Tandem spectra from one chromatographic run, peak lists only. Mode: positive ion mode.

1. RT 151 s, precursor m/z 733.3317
733.3297(100); 389.1324(21); 645.3284(19); 724.3220(12); 185.0594(11)
242.0767(10); 574.2919(9); 186.0589(9); 445.2427(9); 543.1796(9)
187.0728(8); 708.2402(7); 604.9052(6); 170.0423(6)

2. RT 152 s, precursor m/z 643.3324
232.9890(100); 513.3008(58); 643.3234(55); 374.9147(47); 233.0989(43)
168.0375(39); 213.1015(37); 473.4359(36); 514.5067(36); 124.0339(35)
505.4700(32); 539.7871(32); 215.1317(31); 547.1188(30)

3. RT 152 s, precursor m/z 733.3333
733.3282(100); 645.3360(12); 232.9870(9); 187.0719(7); 359.1199(7)
171.0808(7); 175.1229(6); 255.1048(6); 115.0381(6); 229.1231(6)
493.2885(6); 371.1567(6); 115.0644(5); 391.1333(5)

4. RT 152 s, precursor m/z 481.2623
481.2630(100); 86.0972(12); 180.0698(8); 132.0989(8); 427.2067(8)
464.5306(8); 222.0922(6); 325.0616(6); 328.9055(6); 454.2117(6)
278.9401(6); 217.0969(6); 239.1185(6); 299.9337(6)

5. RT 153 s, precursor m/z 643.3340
598.5615(100); 232.9875(98); 285.2099(95); 261.0948(93); 233.9888(86)
540.3343(86); 604.9878(86); 409.9594(83); 391.7472(81); 491.9793(81)
202.8848(79); 214.1501(79); 212.0729(74); 182.0494(71)

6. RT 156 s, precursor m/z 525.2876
525.2891(100); 86.0952(12); 408.0278(11); 519.2384(10); 147.1158(9)
466.9915(9); 336.8696(8); 288.9338(8); 366.7391(7); 453.2451(5)

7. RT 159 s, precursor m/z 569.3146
569.3152(100); 480.4987(16); 439.1430(12); 362.8846(11); 489.9575(10)
548.2203(10); 159.0738(10); 384.1293(9); 353.0763(9); 511.4838(9)
211.0766(8); 486.1804(8); 239.1149(8); 460.9775(8)

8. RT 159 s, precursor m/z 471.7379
86.0956(100); 132.1015(49); 324.1432(37); 245.1857(28); 201.1200(16)
296.1521(16); 349.1575(13); 383.1873(13); 173.1263(11); 316.1248(11)
306.1217(10); 338.1916(9); 397.6847(8); 307.1176(8)

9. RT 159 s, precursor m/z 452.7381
239.0891(100); 263.1396(51); 452.7365(20); 120.0812(16); 321.6769(15)
264.1345(14); 408.2365(14); 309.0608(13); 209.1452(13); 265.1361(11)
415.2509(11); 351.1772(10); 277.1820(10); 333.0155(10)

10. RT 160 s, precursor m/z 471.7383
86.0956(100); 132.1027(62); 397.1804(18); 406.1880(11); 324.1495(10)
245.1923(10); 335.6505(7); 246.1941(6); 350.1539(6); 453.1870(6)
306.1203(6); 173.1299(5); 87.0959(5); 201.1244(5)

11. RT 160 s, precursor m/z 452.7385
263.1385(100); 239.0893(26); 452.7437(24); 371.2055(19); 370.1934(18)
361.1971(17); 444.2357(17); 264.1326(16); 377.0414(16); 237.1383(15)
350.1697(14); 254.1641(14); 443.7254(13); 218.0773(12)

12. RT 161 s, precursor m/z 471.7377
132.1008(100); 86.0963(82); 296.1518(40); 245.1844(29); 324.1552(29)
456.7010(18); 435.1769(15); 225.0996(15); 358.9790(15); 335.6693(14)
441.1529(13); 336.9820(12); 416.0294(12); 455.3474(12)

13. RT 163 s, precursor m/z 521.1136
521.1146(100); 345.0811(67); 347.0735(20); 346.0841(11); 462.8741(8)
407.1161(7); 256.9134(6); 234.0427(6); 505.1280(6); 187.0900(5)
170.0785(5); 386.9606(5); 378.8549(5); 399.9886(5)

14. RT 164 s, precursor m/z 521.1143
521.1106(100); 345.0797(37); 346.0851(12); 347.0782(12); 518.1387(9)
234.0488(8); 349.0871(6); 327.0687(6); 103.0405(6); 286.0461(5)
396.9790(5); 371.1575(5); 181.0929(5); 329.0821(5)

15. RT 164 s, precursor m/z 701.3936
701.3932(100); 644.0085(55); 645.0112(8); 645.8246(7); 672.9024(7)
622.0262(6); 459.9448(6); 462.0450(6); 378.8631(6); 496.4749(5)
278.9181(5); 326.9273(5); 385.7105(5); 515.1808(5)

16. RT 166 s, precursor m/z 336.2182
336.2194(100); 193.1499(13); 334.2105(13); 277.1383(11); 318.2089(11)
89.0577(10); 213.1062(10); 277.0754(9); 317.0435(9); 312.9996(8)
178.0109(8); 159.1096(7); 279.1147(7); 247.0730(7)

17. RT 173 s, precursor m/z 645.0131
412.2856(100); 430.9734(74); 645.0108(72); 337.2594(62); 624.3041(58)
227.1829(53); 541.4962(53); 156.0781(51); 524.7704(51); 430.1801(49)
474.1301(49); 210.1132(47); 482.9169(47); 460.1045(46)

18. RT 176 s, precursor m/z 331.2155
331.2141(100); 282.1201(15); 103.0031(10); 117.0680(10); 184.0923(9)
229.0899(8); 211.1514(8); 261.0353(8); 227.1392(7); 229.0533(7)
279.8953(7); 313.2205(7); 155.0843(7); 144.0658(7)

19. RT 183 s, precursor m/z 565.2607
565.2611(100); 389.2278(41); 563.2476(27); 387.2189(20); 371.2698(9)
469.8137(9); 388.2193(8); 448.8878(8); 541.1148(8); 233.0905(7)
382.9070(7); 443.0237(7); 398.8827(6); 316.0008(6)

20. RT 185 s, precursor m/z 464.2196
464.2183(100); 297.1248(21); 288.1612(7); 298.1255(5); 203.0732(3)
289.1619(2); 405.1953(2); 166.0924(2); 404.1962(2); 253.1917(2)
331.1665(1); 447.2426(1); 269.1305(1); 344.1814(1)

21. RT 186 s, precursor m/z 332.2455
332.2444(100); 273.1682(10); 144.1214(8); 232.1253(8); 189.0987(7)
166.0909(7); 269.1340(7); 260.0217(6); 139.0618(6); 250.9950(6)
286.0750(6); 188.0714(6); 259.0995(6); 171.1214(5)

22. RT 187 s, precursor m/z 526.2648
350.2339(100); 351.2379(25); 253.1447(10); 401.0153(8); 393.1093(8)
484.0027(8); 319.2222(8); 505.1378(7); 162.9117(6); 432.1587(6)
304.0132(6); 349.2276(6); 353.0117(6); 354.1664(6)

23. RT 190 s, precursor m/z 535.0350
535.0361(100); 348.9748(35); 188.0733(28); 347.9654(20); 302.9861(19)
293.9558(17); 356.0601(14); 498.8976(12); 307.3054(11); 241.1306(10)
319.1665(10); 122.0268(10); 436.0372(9); 493.9694(9)

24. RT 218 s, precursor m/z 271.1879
271.1899(100); 256.2691(7); 135.1159(4); 254.1849(4); 164.0683(3)
154.1349(3); 188.9190(3); 209.1932(2); 244.1326(2); 133.0622(2)
173.1264(2); 269.3322(2)

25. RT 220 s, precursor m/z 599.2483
299.1390(100); 599.2518(51); 313.1200(22); 300.1494(18); 301.1161(16)
281.1281(14); 287.1348(12); 399.1876(11); 356.1731(10); 283.1034(10)
217.8949(9); 421.3221(9); 583.2360(9); 217.1922(9)

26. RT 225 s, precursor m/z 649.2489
299.1374(100); 649.2562(77); 646.3235(13); 282.1079(12); 300.1341(11)
326.1216(10); 301.1441(9); 345.0941(9); 429.1624(9); 287.1357(8)
282.1383(8); 298.1012(8); 86.0976(7); 136.0786(7)

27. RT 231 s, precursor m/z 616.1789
616.1779(100); 557.1611(14); 614.1867(10); 559.1664(7); 462.2034(6)
558.1668(5); 601.1595(5); 558.0048(5); 599.2402(4); 90.9751(4)
136.0783(4); 455.9827(4); 614.1250(4); 498.1456(4)

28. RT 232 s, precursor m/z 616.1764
616.1777(100); 557.1622(21); 498.1504(9); 558.1641(5); 614.1879(5)
499.1536(5); 559.1727(3); 599.2512(2); 476.1728(2); 365.3177(2)
497.1377(1); 496.1459(1); 462.1942(1); 475.9996(1)

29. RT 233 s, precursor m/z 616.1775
616.1765(100); 557.1617(14); 498.1526(7); 614.1836(6); 558.1648(6)
499.1563(2); 555.1536(1); 497.1462(1); 559.1698(1); 496.1472(1)
556.1665(1)

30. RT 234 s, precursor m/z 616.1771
616.1771(100); 557.1632(17); 498.1513(7); 558.1661(6); 614.1815(6)
499.1520(3); 555.1676(1); 497.1480(1); 559.1625(1); 543.1454(1)
599.2444(1); 496.1550(1)

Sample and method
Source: Homo sapiens
MS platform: maXis
Preparation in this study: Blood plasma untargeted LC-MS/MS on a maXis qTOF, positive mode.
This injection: time: 030 min after dosing; treatment: probe drugs (omeprazole, dextromethorphan, caffeine, midazolam); method: LC-MS/MS positive mode maXis; clinical group: after antibiotics; material: blood plasma
Project: INN - Drug Metabolism Blood
Keywords: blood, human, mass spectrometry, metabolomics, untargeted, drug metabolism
